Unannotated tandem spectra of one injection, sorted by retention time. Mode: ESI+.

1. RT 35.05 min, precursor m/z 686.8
m/z 618.7, Int. 999; m/z 560.7, Int. 573; m/z 570.8, Int. 425; m/z 568.8, Int. 315; m/z 558.8, Int. 245; m/z 550.8, Int. 138; m/z 686.7, Int. 111; m/z 628.8, Int. 87; m/z 618.0, Int. 68; m/z 566.9, Int. 67; m/z 501.0, Int. 50; m/z 452.8, Int. 47; m/z 502.8, Int. 46; m/z 657.3, Int. 43

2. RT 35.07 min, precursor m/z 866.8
m/z 847.1, Int. 999; m/z 724.4, Int. 856; m/z 583.3, Int. 619; m/z 582.7, Int. 437; m/z 723.7, Int. 190; m/z 725.4, Int. 121; m/z 798.8, Int. 93; m/z 866.8, Int. 73; m/z 827.2, Int. 49; m/z 808.5, Int. 41; m/z 798.1, Int. 41

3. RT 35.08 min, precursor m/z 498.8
m/z 382.9, Int. 999; m/z 430.8, Int. 658; m/z 372.9, Int. 478; m/z 380.9, Int. 367; m/z 440.9, Int. 95; m/z 371.0, Int. 92; m/z 256.9, Int. 70; m/z 266.8, Int. 50; m/z 264.9, Int. 49

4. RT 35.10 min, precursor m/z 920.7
m/z 847.5, Int. 999; m/z 846.7, Int. 967; m/z 784.6, Int. 321; m/z 794.9, Int. 175; m/z 792.6, Int. 93; m/z 901.1, Int. 50

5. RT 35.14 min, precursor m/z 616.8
m/z 548.9, Int. 999; m/z 500.7, Int. 807; m/z 490.8, Int. 665; m/z 498.8, Int. 531; m/z 558.6, Int. 240; m/z 382.9, Int. 188; m/z 488.9, Int. 158; m/z 384.9, Int. 90; m/z 496.8, Int. 74; m/z 256.9, Int. 50; m/z 380.8, Int. 48; m/z 556.8, Int. 42

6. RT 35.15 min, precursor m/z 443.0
m/z 374.9, Int. 999; m/z 208.9, Int. 367; m/z 385.0, Int. 280; m/z 206.8, Int. 251; m/z 324.8, Int. 216; m/z 326.7, Int. 149; m/z 316.9, Int. 99; m/z 382.9, Int. 63; m/z 314.9, Int. 56

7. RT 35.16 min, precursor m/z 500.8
m/z 384.8, Int. 999; m/z 432.8, Int. 924; m/z 382.9, Int. 881; m/z 374.8, Int. 547; m/z 372.8, Int. 240; m/z 442.9, Int. 160; m/z 380.8, Int. 104; m/z 256.9, Int. 99; m/z 266.8, Int. 77; m/z 265.0, Int. 57

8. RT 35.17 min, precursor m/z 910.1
m/z 627.0, Int. 999; m/z 767.8, Int. 393; m/z 768.5, Int. 249; m/z 890.2, Int. 77; m/z 910.0, Int. 70; m/z 626.3, Int. 60; m/z 881.1, Int. 44; m/z 836.8, Int. 43

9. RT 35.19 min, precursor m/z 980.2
m/z 905.3, Int. 999; m/z 786.8, Int. 956; m/z 796.7, Int. 595; m/z 833.0, Int. 432; m/z 865.9, Int. 426; m/z 794.7, Int. 407; m/z 906.3, Int. 368; m/z 604.7, Int. 360; m/z 745.9, Int. 310; m/z 805.2, Int. 310; m/z 968.6, Int. 283; m/z 879.7, Int. 280; m/z 697.0, Int. 280; m/z 838.9, Int. 278

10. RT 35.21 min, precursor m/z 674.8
m/z 606.8, Int. 999; m/z 558.8, Int. 905; m/z 556.7, Int. 457; m/z 548.7, Int. 450; m/z 616.7, Int. 197; m/z 546.8, Int. 117; m/z 440.9, Int. 107; m/z 442.9, Int. 70; m/z 490.9, Int. 56; m/z 433.0, Int. 48; m/z 659.9, Int. 43; m/z 655.0, Int. 42; m/z 438.8, Int. 41

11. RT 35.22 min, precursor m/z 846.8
m/z 652.3, Int. 999; m/z 788.7, Int. 956; m/z 778.7, Int. 902; m/z 827.7, Int. 700; m/z 832.4, Int. 428; m/z 720.9, Int. 411; m/z 835.5, Int. 323; m/z 730.9, Int. 276; m/z 683.8, Int. 232; m/z 831.6, Int. 224; m/z 746.1, Int. 196; m/z 717.1, Int. 182; m/z 826.7, Int. 172; m/z 682.8, Int. 160

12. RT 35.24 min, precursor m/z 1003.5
m/z 809.3, Int. 999; m/z 808.3, Int. 677; m/z 983.6, Int. 567; m/z 903.3, Int. 546; m/z 861.0, Int. 493; m/z 974.2, Int. 465; m/z 902.5, Int. 400; m/z 781.3, Int. 357; m/z 768.7, Int. 305; m/z 798.7, Int. 284; m/z 915.5, Int. 281; m/z 639.6, Int. 237; m/z 880.3, Int. 232; m/z 855.5, Int. 227

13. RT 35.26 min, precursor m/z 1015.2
m/z 865.0, Int. 999; m/z 940.6, Int. 578; m/z 847.1, Int. 462; m/z 780.7, Int. 341; m/z 701.9, Int. 281; m/z 723.9, Int. 244; m/z 831.0, Int. 239; m/z 729.7, Int. 234; m/z 981.1, Int. 231; m/z 986.2, Int. 220; m/z 715.4, Int. 212; m/z 888.5, Int. 191; m/z 727.7, Int. 176; m/z 915.2, Int. 158

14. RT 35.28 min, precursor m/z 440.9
m/z 372.8, Int. 999; m/z 206.8, Int. 350; m/z 324.9, Int. 244; m/z 209.0, Int. 205; m/z 382.8, Int. 204; m/z 314.9, Int. 134; m/z 323.0, Int. 128; m/z 381.0, Int. 52

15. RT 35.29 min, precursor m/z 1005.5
m/z 805.6, Int. 999; m/z 987.0, Int. 917; m/z 976.7, Int. 908; m/z 856.5, Int. 841; m/z 986.0, Int. 767; m/z 946.7, Int. 734; m/z 617.4, Int. 719; m/z 991.2, Int. 703; m/z 937.1, Int. 677; m/z 1005.2, Int. 658; m/z 917.9, Int. 574; m/z 783.1, Int. 563; m/z 705.0, Int. 467; m/z 907.8, Int. 467

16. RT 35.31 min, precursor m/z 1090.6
m/z 980.0, Int. 999; m/z 1022.5, Int. 955; m/z 964.6, Int. 466; m/z 981.0, Int. 365; m/z 1032.3, Int. 177; m/z 1031.5, Int. 137; m/z 1060.3, Int. 118; m/z 954.5, Int. 113; m/z 972.6, Int. 111; m/z 974.6, Int. 86; m/z 790.7, Int. 76; m/z 1067.5, Int. 74; m/z 962.8, Int. 73; m/z 781.0, Int. 65

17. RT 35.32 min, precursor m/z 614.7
m/z 498.8, Int. 999; m/z 546.7, Int. 850; m/z 488.8, Int. 730; m/z 497.0, Int. 317; m/z 556.8, Int. 226; m/z 382.9, Int. 152; m/z 380.8, Int. 121; m/z 486.8, Int. 110; m/z 372.9, Int. 51

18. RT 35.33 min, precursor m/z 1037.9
m/z 887.6, Int. 999; m/z 737.1, Int. 187; m/z 888.5, Int. 130; m/z 982.4, Int. 128; m/z 1018.0, Int. 108; m/z 980.0, Int. 83; m/z 1003.7, Int. 80; m/z 737.8, Int. 64; m/z 998.7, Int. 58; m/z 1025.1, Int. 56; m/z 990.3, Int. 47; m/z 880.8, Int. 44; m/z 923.4, Int. 44

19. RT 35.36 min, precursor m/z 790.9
m/z 722.7, Int. 999; m/z 674.6, Int. 598; m/z 664.7, Int. 516; m/z 672.7, Int. 379; m/z 732.7, Int. 348; m/z 606.7, Int. 76; m/z 662.7, Int. 72; m/z 604.8, Int. 69; m/z 558.8, Int. 65; m/z 730.8, Int. 59; m/z 556.7, Int. 55; m/z 670.7, Int. 43

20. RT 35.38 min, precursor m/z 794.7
m/z 726.7, Int. 999; m/z 678.7, Int. 481; m/z 668.7, Int. 383; m/z 676.6, Int. 380; m/z 736.8, Int. 216; m/z 666.8, Int. 170; m/z 674.7, Int. 95; m/z 780.3, Int. 86; m/z 560.8, Int. 83; m/z 734.6, Int. 62; m/z 550.7, Int. 52; m/z 608.6, Int. 47

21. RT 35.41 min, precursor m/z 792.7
m/z 724.7, Int. 999; m/z 676.6, Int. 486; m/z 666.8, Int. 394; m/z 674.7, Int. 354; m/z 734.7, Int. 350; m/z 664.7, Int. 155; m/z 732.8, Int. 143; m/z 558.7, Int. 85; m/z 672.7, Int. 75; m/z 772.9, Int. 64; m/z 606.7, Int. 61; m/z 560.8, Int. 53; m/z 608.7, Int. 42

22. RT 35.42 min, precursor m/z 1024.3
m/z 956.5, Int. 999; m/z 782.7, Int. 460; m/z 780.6, Int. 317; m/z 790.9, Int. 236; m/z 924.1, Int. 164; m/z 792.7, Int. 157; m/z 1003.7, Int. 126; m/z 778.7, Int. 122; m/z 994.8, Int. 118; m/z 1024.1, Int. 104; m/z 939.3, Int. 83; m/z 963.0, Int. 81; m/z 966.0, Int. 77; m/z 985.0, Int. 75

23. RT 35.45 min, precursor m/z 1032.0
m/z 1002.4, Int. 999; m/z 838.0, Int. 841; m/z 932.5, Int. 403; m/z 1003.1, Int. 365; m/z 931.8, Int. 201; m/z 958.2, Int. 86; m/z 973.6, Int. 78; m/z 988.8, Int. 46; m/z 1017.3, Int. 42; m/z 944.1, Int. 41

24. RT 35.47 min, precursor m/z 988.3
m/z 888.5, Int. 999; m/z 794.0, Int. 887; m/z 887.8, Int. 235; m/z 794.8, Int. 201; m/z 784.7, Int. 155; m/z 958.4, Int. 142; m/z 959.0, Int. 131; m/z 873.4, Int. 131; m/z 804.7, Int. 97; m/z 792.6, Int. 84; m/z 802.7, Int. 81; m/z 927.3, Int. 66; m/z 973.7, Int. 65; m/z 950.0, Int. 57

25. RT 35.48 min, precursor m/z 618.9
m/z 550.7, Int. 999; m/z 492.8, Int. 720; m/z 500.9, Int. 648; m/z 502.8, Int. 560; m/z 490.8, Int. 281; m/z 560.8, Int. 213; m/z 384.8, Int. 109; m/z 498.8, Int. 102; m/z 558.8, Int. 75; m/z 256.9, Int. 48; m/z 432.9, Int. 44

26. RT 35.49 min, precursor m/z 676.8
m/z 608.8, Int. 999; m/z 560.7, Int. 535; m/z 558.8, Int. 526; m/z 550.7, Int. 514; m/z 548.7, Int. 174; m/z 618.7, Int. 122; m/z 442.9, Int. 88; m/z 556.8, Int. 83; m/z 616.9, Int. 67; m/z 440.8, Int. 56; m/z 492.9, Int. 45; m/z 490.7, Int. 42; m/z 444.7, Int. 41

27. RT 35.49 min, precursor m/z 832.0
m/z 817.8, Int. 999; m/z 802.9, Int. 619; m/z 817.1, Int. 431; m/z 802.1, Int. 323; m/z 737.9, Int. 272; m/z 771.6, Int. 252; m/z 792.5, Int. 196; m/z 812.0, Int. 195; m/z 812.7, Int. 192; m/z 782.8, Int. 147; m/z 808.2, Int. 142; m/z 638.5, Int. 125; m/z 704.2, Int. 115; m/z 713.5, Int. 115

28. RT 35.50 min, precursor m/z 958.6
m/z 782.8, Int. 999; m/z 784.7, Int. 831; m/z 764.5, Int. 661; m/z 858.6, Int. 497; m/z 943.9, Int. 452; m/z 765.2, Int. 416; m/z 780.8, Int. 346; m/z 884.9, Int. 274; m/z 859.2, Int. 201; m/z 749.9, Int. 184; m/z 919.3, Int. 154; m/z 844.0, Int. 137; m/z 939.1, Int. 135; m/z 912.1, Int. 135

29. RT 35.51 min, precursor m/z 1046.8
m/z 946.9, Int. 999; m/z 852.9, Int. 982; m/z 978.5, Int. 354; m/z 763.8, Int. 223; m/z 764.9, Int. 102; m/z 784.7, Int. 83; m/z 802.8, Int. 65; m/z 794.7, Int. 65; m/z 1007.4, Int. 55; m/z 991.6, Int. 54; m/z 1027.3, Int. 50; m/z 990.5, Int. 45; m/z 1023.8, Int. 43; m/z 790.7, Int. 43

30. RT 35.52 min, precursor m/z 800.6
m/z 732.7, Int. 999; m/z 684.7, Int. 279; m/z 674.7, Int. 241; m/z 742.6, Int. 188; m/z 682.7, Int. 149; m/z 658.1, Int. 122; m/z 664.7, Int. 82; m/z 672.6, Int. 81; m/z 785.4, Int. 76; m/z 780.9, Int. 72; m/z 516.5, Int. 68; m/z 755.7, Int. 64; m/z 517.2, Int. 61; m/z 606.7, Int. 61

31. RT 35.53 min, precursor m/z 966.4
m/z 782.6, Int. 999; m/z 780.8, Int. 623; m/z 792.7, Int. 249; m/z 790.6, Int. 237; m/z 898.7, Int. 63; m/z 946.6, Int. 47; m/z 951.9, Int. 41

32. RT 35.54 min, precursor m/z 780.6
m/z 664.6, Int. 999; m/z 722.6, Int. 358; m/z 662.7, Int. 344; m/z 546.7, Int. 116; m/z 548.8, Int. 113; m/z 720.7, Int. 79; m/z 430.8, Int. 51; m/z 606.7, Int. 40

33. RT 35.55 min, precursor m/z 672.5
m/z 604.6, Int. 999; m/z 556.7, Int. 892; m/z 546.8, Int. 555; m/z 554.8, Int. 241; m/z 614.9, Int. 201; m/z 643.1, Int. 138; m/z 430.8, Int. 103; m/z 440.9, Int. 80; m/z 438.9, Int. 71; m/z 612.8, Int. 71; m/z 544.7, Int. 67; m/z 660.8, Int. 51; m/z 428.9, Int. 46; m/z 488.9, Int. 46

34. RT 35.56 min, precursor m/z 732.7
m/z 664.7, Int. 999; m/z 616.7, Int. 787; m/z 606.6, Int. 725; m/z 614.7, Int. 380; m/z 674.7, Int. 261; m/z 604.8, Int. 145; m/z 498.9, Int. 107; m/z 500.8, Int. 69; m/z 490.9, Int. 61; m/z 548.8, Int. 60; m/z 488.8, Int. 60; m/z 672.6, Int. 59

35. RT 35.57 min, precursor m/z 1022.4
m/z 954.5, Int. 999; m/z 780.6, Int. 726; m/z 1003.1, Int. 429; m/z 790.7, Int. 393; m/z 778.6, Int. 292; m/z 788.7, Int. 291; m/z 786.7, Int. 149; m/z 964.5, Int. 138; m/z 1007.6, Int. 66; m/z 993.3, Int. 61; m/z 983.8, Int. 48

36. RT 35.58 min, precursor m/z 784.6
m/z 666.7, Int. 999; m/z 668.7, Int. 939; m/z 726.7, Int. 386; m/z 550.8, Int. 207; m/z 724.6, Int. 204; m/z 664.7, Int. 162; m/z 548.8, Int. 130; m/z 769.4, Int. 69; m/z 552.8, Int. 66; m/z 608.7, Int. 56; m/z 432.8, Int. 52; m/z 610.7, Int. 45

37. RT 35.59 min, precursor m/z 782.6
m/z 666.7, Int. 999; m/z 664.6, Int. 702; m/z 724.6, Int. 423; m/z 548.8, Int. 165; m/z 722.7, Int. 108; m/z 550.7, Int. 85; m/z 546.8, Int. 64; m/z 662.8, Int. 55; m/z 606.8, Int. 55; m/z 608.7, Int. 53; m/z 432.9, Int. 40

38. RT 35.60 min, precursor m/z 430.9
m/z 314.9, Int. 999; m/z 372.8, Int. 673; m/z 312.8, Int. 383; m/z 196.8, Int. 277; m/z 198.8, Int. 222; m/z 370.9, Int. 114; m/z 257.0, Int. 97; m/z 254.8, Int. 67

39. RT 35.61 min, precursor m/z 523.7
m/z 482.8, Int. 999; m/z 523.7, Int. 539; m/z 481.7, Int. 520; m/z 465.4, Int. 152; m/z 491.9, Int. 132; m/z 459.0, Int. 91; m/z 456.2, Int. 49; m/z 481.0, Int. 47; m/z 181.2, Int. 46; m/z 452.7, Int. 44; m/z 451.7, Int. 43

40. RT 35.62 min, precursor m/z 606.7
m/z 490.8, Int. 999; m/z 488.8, Int. 555; m/z 548.8, Int. 147; m/z 372.8, Int. 99; m/z 374.9, Int. 67; m/z 256.9, Int. 56

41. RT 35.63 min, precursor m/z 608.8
m/z 492.8, Int. 999; m/z 490.7, Int. 945; m/z 488.7, Int. 166; m/z 550.8, Int. 166; m/z 374.9, Int. 140; m/z 372.9, Int. 77; m/z 548.7, Int. 70; m/z 256.9, Int. 51; m/z 376.9, Int. 43

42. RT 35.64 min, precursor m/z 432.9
m/z 314.9, Int. 999; m/z 316.9, Int. 959; m/z 374.9, Int. 843; m/z 198.8, Int. 426; m/z 372.9, Int. 346; m/z 196.9, Int. 221; m/z 256.7, Int. 144; m/z 200.8, Int. 120; m/z 313.0, Int. 93; m/z 258.9, Int. 66; m/z 254.9, Int. 50

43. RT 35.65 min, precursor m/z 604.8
m/z 488.7, Int. 999; m/z 486.9, Int. 221; m/z 546.7, Int. 132; m/z 372.9, Int. 105; m/z 370.9, Int. 69; m/z 254.7, Int. 44

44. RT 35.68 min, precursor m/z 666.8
m/z 550.7, Int. 999; m/z 548.7, Int. 873; m/z 608.8, Int. 283; m/z 432.8, Int. 133; m/z 546.8, Int. 101; m/z 434.8, Int. 78; m/z 430.9, Int. 75; m/z 606.8, Int. 71

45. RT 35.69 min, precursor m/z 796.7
m/z 680.6, Int. 999; m/z 678.7, Int. 438; m/z 738.7, Int. 385; m/z 728.7, Int. 147; m/z 562.8, Int. 104; m/z 564.7, Int. 94; m/z 736.7, Int. 73; m/z 620.5, Int. 47; m/z 622.8, Int. 44; m/z 664.7, Int. 41

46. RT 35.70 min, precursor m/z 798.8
m/z 682.7, Int. 999; m/z 680.6, Int. 581; m/z 740.6, Int. 432; m/z 730.5, Int. 261; m/z 564.9, Int. 132; m/z 738.6, Int. 111; m/z 566.7, Int. 95; m/z 672.6, Int. 85; m/z 678.7, Int. 75; m/z 562.8, Int. 44

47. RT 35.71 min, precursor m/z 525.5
m/z 525.5, Int. 999; m/z 398.9, Int. 115; m/z 483.8, Int. 103; m/z 456.9, Int. 90; m/z 408.9, Int. 68; m/z 406.8, Int. 51; m/z 397.0, Int. 44; m/z 481.5, Int. 18; m/z 495.7, Int. 17; m/z 388.7, Int. 16; m/z 375.1, Int. 13; m/z 437.7, Int. 8; m/z 460.5, Int. 8; m/z 393.2, Int. 8

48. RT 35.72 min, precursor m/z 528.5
m/z 486.9, Int. 999; m/z 402.9, Int. 241; m/z 508.8, Int. 228; m/z 400.9, Int. 228; m/z 410.9, Int. 193; m/z 528.4, Int. 156; m/z 402.0, Int. 140; m/z 504.0, Int. 113; m/z 461.0, Int. 112; m/z 412.3, Int. 79; m/z 392.7, Int. 74; m/z 413.0, Int. 70; m/z 505.7, Int. 63; m/z 460.4, Int. 60

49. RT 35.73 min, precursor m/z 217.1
m/z 80.8, Int. 999; m/z 90.8, Int. 148; m/z 148.9, Int. 134; m/z 158.9, Int. 64; m/z 217.2, Int. 43

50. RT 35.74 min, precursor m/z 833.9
m/z 833.7, Int. 999; m/z 819.4, Int. 184; m/z 804.6, Int. 129; m/z 822.4, Int. 126; m/z 814.6, Int. 95; m/z 824.3, Int. 78; m/z 815.4, Int. 72; m/z 810.2, Int. 63; m/z 763.1, Int. 60; m/z 818.6, Int. 57; m/z 825.1, Int. 56; m/z 775.3, Int. 44; m/z 799.2, Int. 41; m/z 816.7, Int. 37

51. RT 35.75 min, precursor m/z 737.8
m/z 723.2, Int. 999; m/z 714.1, Int. 528; m/z 725.9, Int. 492; m/z 719.0, Int. 454; m/z 708.4, Int. 268; m/z 686.8, Int. 241; m/z 727.9, Int. 237; m/z 715.4, Int. 218; m/z 716.6, Int. 210; m/z 702.0, Int. 203; m/z 726.9, Int. 181; m/z 627.8, Int. 149; m/z 694.4, Int. 119; m/z 690.0, Int. 118

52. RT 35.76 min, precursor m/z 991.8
m/z 980.2, Int. 999; m/z 976.7, Int. 711; m/z 972.4, Int. 655; m/z 965.9, Int. 599; m/z 970.6, Int. 539; m/z 956.6, Int. 479; m/z 974.5, Int. 435; m/z 964.4, Int. 423; m/z 967.8, Int. 378; m/z 945.5, Int. 364; m/z 977.8, Int. 353; m/z 973.1, Int. 345; m/z 952.5, Int. 341; m/z 947.8, Int. 333

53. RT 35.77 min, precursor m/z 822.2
m/z 807.1, Int. 999; m/z 810.2, Int. 949; m/z 808.0, Int. 855; m/z 798.8, Int. 776; m/z 821.8, Int. 758; m/z 812.0, Int. 744; m/z 810.9, Int. 490; m/z 763.0, Int. 397; m/z 751.9, Int. 373; m/z 637.9, Int. 294; m/z 754.0, Int. 270; m/z 729.1, Int. 255; m/z 803.2, Int. 252; m/z 696.8, Int. 231

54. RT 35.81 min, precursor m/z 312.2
m/z 270.9, Int. 999; m/z 271.8, Int. 317; m/z 269.8, Int. 180; m/z 288.7, Int. 45

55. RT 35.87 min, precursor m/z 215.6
m/z 175.0, Int. 999; m/z 173.9, Int. 428; m/z 172.9, Int. 136

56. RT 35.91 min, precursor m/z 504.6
m/z 486.9, Int. 999; m/z 386.8, Int. 712; m/z 463.7, Int. 669; m/z 485.9, Int. 633; m/z 388.9, Int. 545; m/z 504.4, Int. 284; m/z 496.2, Int. 261; m/z 491.9, Int. 250; m/z 445.1, Int. 240; m/z 462.7, Int. 237; m/z 318.9, Int. 206; m/z 282.2, Int. 204; m/z 416.0, Int. 201; m/z 277.3, Int. 189

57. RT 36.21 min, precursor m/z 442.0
m/z 367.9, Int. 999; m/z 368.9, Int. 258; m/z 386.0, Int. 168; m/z 442.0, Int. 45; m/z 397.9, Int. 44

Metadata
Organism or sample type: Actaea racemosa
Mass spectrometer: LTQ XL
Preparation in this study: Plant material and supplements extracted; some extracts fractionated by water-methanol steps; analysed by LC-MS/MS on an LTQ XL.
Material: seed extract
Project: Analysis of botanicals and botanical supplements by LC-MS/MS-based molecular networking: approaches for annotating plant metabolites and authentication
